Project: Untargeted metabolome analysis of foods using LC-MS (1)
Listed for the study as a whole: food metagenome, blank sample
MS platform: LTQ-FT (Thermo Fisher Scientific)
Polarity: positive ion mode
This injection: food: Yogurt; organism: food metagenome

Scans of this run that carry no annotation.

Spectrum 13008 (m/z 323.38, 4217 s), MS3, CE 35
dominant [above 40% of base peak]: 183.139, 305.167. intermediate [10-40%]: 102.846, 149.156, 169.276, 174.937, 187.399, 247.236, 258.998, 281.419, 293.400. minor [below 10%]: 150.876, 159.018, 164.689, 191.123, 193.114, 197.214, 225.245, 240.913, 243.312, 245.100, 253.293, 261.101, 265.178, 279.271, 287.177.

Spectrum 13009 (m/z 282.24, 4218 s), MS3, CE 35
dominant [above 40% of base peak]: 252.258, 264.290. intermediate [10-40%]: 211.040. minor [below 10%]: 96.959, 135.143, 240.365, 262.351, 265.350, 266.140.

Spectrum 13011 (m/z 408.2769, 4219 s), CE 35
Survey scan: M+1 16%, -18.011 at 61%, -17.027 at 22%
dominant [above 40% of base peak]: 215.078, 390.245. intermediate [10-40%]: 174.952, 241.116, 243.179, 247.155, 265.133, 343.141, 355.265, 359.279, 365.223, 373.059, 391.361. minor [below 10%]: 261.181, 341.155.

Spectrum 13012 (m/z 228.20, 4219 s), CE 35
dominant [above 40% of base peak]: 175.074, 193.181, 210.178, 211.150. minor [below 10%]: 146.979, 151.053.

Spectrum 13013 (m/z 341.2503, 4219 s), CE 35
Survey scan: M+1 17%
dominant [above 40% of base peak]: 323.328. minor [below 10%]: 253.234.

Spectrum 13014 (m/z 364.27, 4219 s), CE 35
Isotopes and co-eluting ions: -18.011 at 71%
dominant [above 40% of base peak]: 287.106, 305.195, 346.225, 347.137. intermediate [10-40%]: 123.081, 173.188, 185.183, 275.229, 277.296, 315.285, 317.867, 328.748. minor [below 10%]: 114.962, 127.137, 132.837, 140.952, 148.854, 151.136, 151.967, 155.026, 202.933, 211.171, 232.062, 235.208, 240.964, 247.953, 251.315, 281.197, 298.070, 302.770, 319.107, 322.687, 331.896.

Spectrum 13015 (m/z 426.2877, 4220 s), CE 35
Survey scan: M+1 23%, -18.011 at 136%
dominant [above 40% of base peak]: 308.285, 383.336, 385.309, 402.884, 408.030. intermediate [10-40%]: 168.958, 199.202, 209.114, 223.196, 254.137, 281.118, 311.019, 315.325, 380.363, 384.205, 390.979, 394.443, 409.279. minor [below 10%]: 305.971.

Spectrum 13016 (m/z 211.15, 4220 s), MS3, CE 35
dominant [above 40% of base peak]: 193.191. intermediate [10-40%]: 133.072, 175.253. minor [below 10%]: 94.927, 110.999, 147.197, 151.067, 155.289.

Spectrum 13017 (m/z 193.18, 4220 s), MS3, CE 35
dominant [above 40% of base peak]: 175.167. minor [below 10%]: 70.858, 94.986, 109.042, 121.079, 132.964, 135.153, 147.113.

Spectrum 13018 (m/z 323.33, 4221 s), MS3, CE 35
dominant [above 40% of base peak]: 183.106, 305.282. intermediate [10-40%]: 130.969, 135.107, 157.029, 168.920, 190.250, 196.948, 213.036, 245.271, 247.108, 267.112, 287.255. minor [below 10%]: 109.000, 112.929, 114.832, 119.283, 121.017, 133.017, 142.991, 149.228, 166.684, 170.945, 177.264, 180.730, 186.757, 187.418, 205.160, 207.132, 219.445, 221.073, 229.013, 259.055, 265.444, 281.302.

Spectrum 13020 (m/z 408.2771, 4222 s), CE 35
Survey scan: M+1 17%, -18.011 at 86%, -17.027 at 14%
dominant [above 40% of base peak]: 154.918, 171.049, 241.059, 309.184, 341.319, 389.685, 391.313. intermediate [10-40%]: 149.045, 168.908, 176.924, 197.176, 210.224, 225.235, 229.101, 247.271, 255.102, 260.184, 261.136, 284.997, 288.219, 308.125, 315.167, 323.258, 350.248, 355.320, 358.171, 364.406, 372.063, 372.981, 377.305, 383.341, 398.957. minor [below 10%]: 134.160, 153.171, 217.996, 367.395.

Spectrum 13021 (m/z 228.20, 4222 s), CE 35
dominant [above 40% of base peak]: 175.062, 193.085, 211.187. intermediate [10-40%]: 210.230. minor [below 10%]: 97.002, 108.928, 151.023.

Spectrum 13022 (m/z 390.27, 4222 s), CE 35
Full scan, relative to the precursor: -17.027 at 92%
dominant [above 40% of base peak]: 341.288, 355.200. intermediate [10-40%]: 359.243, 372.225, 373.163. minor [below 10%]: 323.357, 344.338, 353.238, 381.099.

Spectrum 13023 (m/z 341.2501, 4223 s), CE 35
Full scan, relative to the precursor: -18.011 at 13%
dominant [above 40% of base peak]: 325.255. minor [below 10%]: 307.167.

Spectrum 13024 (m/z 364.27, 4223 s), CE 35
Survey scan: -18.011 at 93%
dominant [above 40% of base peak]: 305.140, 346.167, 347.097. intermediate [10-40%]: 136.953, 237.037, 274.292, 287.233, 315.074, 329.135, 354.720. minor [below 10%]: 110.974, 131.146, 134.997, 141.072, 151.117, 152.098, 163.068, 165.055, 166.082, 183.055, 198.867, 203.003, 219.035, 240.865, 249.228, 265.034, 266.948, 277.211, 279.181, 306.352, 307.331, 323.087, 332.724.

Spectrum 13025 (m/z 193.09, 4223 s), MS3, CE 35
dominant [above 40% of base peak]: 175.129. intermediate [10-40%]: 133.020. minor [below 10%]: 95.051, 119.099, 121.276, 146.955.

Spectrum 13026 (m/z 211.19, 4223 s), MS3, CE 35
dominant [above 40% of base peak]: 175.124, 193.151.

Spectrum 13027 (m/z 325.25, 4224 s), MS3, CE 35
dominant [above 40% of base peak]: 307.303. intermediate [10-40%]: 247.232. minor [below 10%]: 122.998, 169.041, 170.938, 193.327, 195.197, 211.208, 213.071, 219.399, 223.257, 225.407, 279.264, 283.442.

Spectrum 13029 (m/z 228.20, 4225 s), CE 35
dominant [above 40% of base peak]: 175.113, 193.157, 211.089. intermediate [10-40%]: 210.130. minor [below 10%]: 151.085.

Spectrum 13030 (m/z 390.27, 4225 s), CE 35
dominant [above 40% of base peak]: 341.197. intermediate [10-40%]: 309.370, 350.350, 355.093, 359.102, 371.703, 373.019. minor [below 10%]: 183.135, 184.945, 237.006, 243.014, 255.299, 257.222, 305.080, 329.715, 341.800, 361.831.

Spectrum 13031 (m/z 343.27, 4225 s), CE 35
dominant [above 40% of base peak]: 325.232. minor [below 10%]: 307.346.

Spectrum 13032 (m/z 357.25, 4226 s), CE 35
dominant [above 40% of base peak]: 339.306. minor [below 10%]: 231.074, 245.156, 263.142, 294.360, 310.967.

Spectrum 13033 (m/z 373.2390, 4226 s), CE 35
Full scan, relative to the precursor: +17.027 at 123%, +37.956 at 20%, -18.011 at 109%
dominant [above 40% of base peak]: 355.210. intermediate [10-40%]: 326.962, 337.312. minor [below 10%]: 173.066, 197.048, 239.077, 259.217, 342.186.

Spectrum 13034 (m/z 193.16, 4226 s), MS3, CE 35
dominant [above 40% of base peak]: 175.098. minor [below 10%]: 94.944, 119.000, 120.927, 132.965, 135.105, 147.023.

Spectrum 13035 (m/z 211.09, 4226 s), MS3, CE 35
dominant [above 40% of base peak]: 175.171, 193.096. minor [below 10%]: 114.935, 151.098.

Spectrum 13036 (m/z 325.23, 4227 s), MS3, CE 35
dominant [above 40% of base peak]: 307.256. intermediate [10-40%]: 239.121, 247.254, 265.130. minor [below 10%]: 108.948, 111.061, 130.958, 155.063, 157.206, 167.265, 169.023, 171.032, 178.927, 207.235, 209.271, 229.268, 231.183, 241.071, 251.062, 255.317, 271.312, 289.066, 297.158.

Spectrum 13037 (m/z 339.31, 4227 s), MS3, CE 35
dominant [above 40% of base peak]: 321.337. intermediate [10-40%]: 187.968, 203.292, 213.052. minor [below 10%]: 159.082.

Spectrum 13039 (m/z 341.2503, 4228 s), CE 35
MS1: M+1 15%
dominant [above 40% of base peak]: 325.347. minor [below 10%]: 307.249.

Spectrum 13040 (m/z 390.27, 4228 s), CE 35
dominant [above 40% of base peak]: 341.378, 355.139, 373.062. intermediate [10-40%]: 349.053, 359.240, 372.120. minor [below 10%]: 179.146, 193.161, 228.171, 318.315, 330.398, 337.057, 381.309.

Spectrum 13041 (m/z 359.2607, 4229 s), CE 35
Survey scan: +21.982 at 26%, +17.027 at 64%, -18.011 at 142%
dominant [above 40% of base peak]: 341.191. intermediate [10-40%]: 265.252, 323.210. minor [below 10%]: 251.247, 312.989.

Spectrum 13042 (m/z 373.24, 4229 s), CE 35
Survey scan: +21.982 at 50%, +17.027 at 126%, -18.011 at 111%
dominant [above 40% of base peak]: 355.138. intermediate [10-40%]: 337.388, 356.169. minor [below 10%]: 193.158, 223.050, 243.187, 248.295, 261.248, 271.022, 297.301, 301.283, 308.991, 309.980, 325.000, 344.924.

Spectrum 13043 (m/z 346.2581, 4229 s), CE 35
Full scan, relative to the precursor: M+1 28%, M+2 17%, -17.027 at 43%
dominant [above 40% of base peak]: 275.291, 328.134. intermediate [10-40%]: 168.962, 212.880, 239.074, 241.077, 246.926, 293.251, 297.179, 309.884, 310.920, 329.165, 334.860. minor [below 10%]: 144.948, 154.923, 156.144, 161.181, 163.055, 181.066, 193.153, 201.068, 227.168, 229.053, 231.995, 233.176, 253.167, 273.887, 300.324, 315.019, 318.868.

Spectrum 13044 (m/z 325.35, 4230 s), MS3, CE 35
dominant [above 40% of base peak]: 247.311, 307.354. intermediate [10-40%]: 123.163, 184.943, 237.200, 279.236. minor [below 10%]: 95.118, 107.123, 128.805, 135.094, 142.907, 154.999, 156.881, 163.033, 167.056, 168.870, 171.181, 173.195, 187.558, 189.408, 209.273, 211.323, 223.086, 228.971, 249.443, 251.073, 283.363, 305.518.

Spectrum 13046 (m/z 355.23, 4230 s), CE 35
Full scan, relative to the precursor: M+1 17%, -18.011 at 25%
dominant [above 40% of base peak]: 337.301. intermediate [10-40%]: 313.968. minor [below 10%]: 327.299, 338.257.

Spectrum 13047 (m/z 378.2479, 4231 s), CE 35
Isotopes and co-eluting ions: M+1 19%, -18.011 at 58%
dominant [above 40% of base peak]: 360.241, 361.159. intermediate [10-40%]: 145.078, 151.126, 156.903, 164.987, 169.069, 179.208, 183.000, 187.143, 191.115, 289.001, 291.239, 300.886, 320.274, 329.170, 331.950, 343.184. minor [below 10%]: 118.997, 123.166, 126.837, 135.141, 140.895, 152.901, 171.004, 181.044, 185.142, 225.142, 226.754, 241.165, 255.320, 285.111, 290.143, 318.277, 336.960, 342.259.

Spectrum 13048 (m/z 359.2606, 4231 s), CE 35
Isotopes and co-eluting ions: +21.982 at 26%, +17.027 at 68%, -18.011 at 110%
dominant [above 40% of base peak]: 341.267. intermediate [10-40%]: 323.119. minor [below 10%]: 184.059, 247.265, 262.774, 295.218, 331.270, 342.147.

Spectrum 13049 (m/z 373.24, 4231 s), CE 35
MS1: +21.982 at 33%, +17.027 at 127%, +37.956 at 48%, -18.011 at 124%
dominant [above 40% of base peak]: 354.672, 355.417. intermediate [10-40%]: 172.993, 279.252, 281.224, 342.175. minor [below 10%]: 136.826, 163.035, 216.142, 263.302, 265.243, 271.231, 295.258, 297.019, 298.938, 301.895, 312.142, 313.245, 319.161, 325.247, 326.078, 327.093, 328.060, 329.253, 356.389.

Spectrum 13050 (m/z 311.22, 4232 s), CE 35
dominant [above 40% of base peak]: 293.293. minor [below 10%]: 135.143, 182.983, 207.263, 222.911, 247.255, 252.995, 275.313, 283.271.

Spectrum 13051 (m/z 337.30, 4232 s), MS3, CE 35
dominant [above 40% of base peak]: 319.352. intermediate [10-40%]: 301.342. minor [below 10%]: 109.059, 143.009, 145.090, 158.854, 181.015, 184.788, 195.200, 201.148, 203.019, 205.238, 210.925, 221.368, 225.175, 235.253, 241.247, 261.226, 267.487, 269.374, 281.227, 309.214.

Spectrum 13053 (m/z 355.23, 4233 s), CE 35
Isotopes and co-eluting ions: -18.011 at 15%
dominant [above 40% of base peak]: 337.201. intermediate [10-40%]: 313.841. minor [below 10%]: 217.131, 241.241, 255.185, 281.306, 297.109.
